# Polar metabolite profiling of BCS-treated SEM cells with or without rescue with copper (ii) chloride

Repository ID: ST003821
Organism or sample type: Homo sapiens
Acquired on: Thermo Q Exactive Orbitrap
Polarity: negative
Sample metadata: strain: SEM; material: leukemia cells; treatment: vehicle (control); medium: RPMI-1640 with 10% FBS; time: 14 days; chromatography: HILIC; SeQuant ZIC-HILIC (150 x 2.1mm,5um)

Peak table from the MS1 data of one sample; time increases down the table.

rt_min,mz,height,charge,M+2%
6.64,391.184,1.2e5,-,-
6.66,362.806,1.5e5,-,-
6.66,395.191,1.1e5,-,-
6.67,593.978,6.7e5,-,-
6.67,84.444,2.4e5,-,-
6.67,427.941,2.2e5,-,-
6.67,426.992,2.1e5,-,-
6.67,219.016,2.0e5,-,-
6.67,354.011,1.8e5,-,-
6.67,834.904,1.6e5,-,-
6.67,154.984,1.2e5,-,-
6.67,297.883,1.1e5,-,-
6.67,274.889,1.1e5,-,-
6.67,432.921,1.1e5,-,-
6.67,88.004,9.4e4,-,-
6.69,362.975,5.8e5,-,-
6.69,218.024,4.2e5,-,-
6.69,227.202,4.0e5,-,-
6.69,80.891,2.2e5,-,-
6.69,170.020,2.0e5,-,-
6.69,363.177,2.0e5,-,-
6.69,275.136,1.8e5,-,-
6.69,99.008,1.6e5,-,-
6.69,180.989,1.6e5,-,-
6.69,154.963,1.4e5,-,-
6.69,180.993,1.3e5,-,-
6.69,103.040,1.3e5,-,-
6.69,113.024,1.1e5,-,-
6.69,271.046,1.0e5,-,-
6.72,781.956,3.8e5,-,-
6.72,154.996,2.2e5,-,-
6.72,135.971,1.9e5,-,-
6.72,293.024,1.8e5,-,-
6.72,105.019,1.4e5,-,-
6.72,183.012,1.4e5,-,-
6.72,141.092,1.0e5,-,-
6.72,177.041,9.8e4,-,-
6.74,214.010,3.1e5,-,-
6.74,146.025,2.0e5,-,-
6.74,172.958,1.7e5,-,-
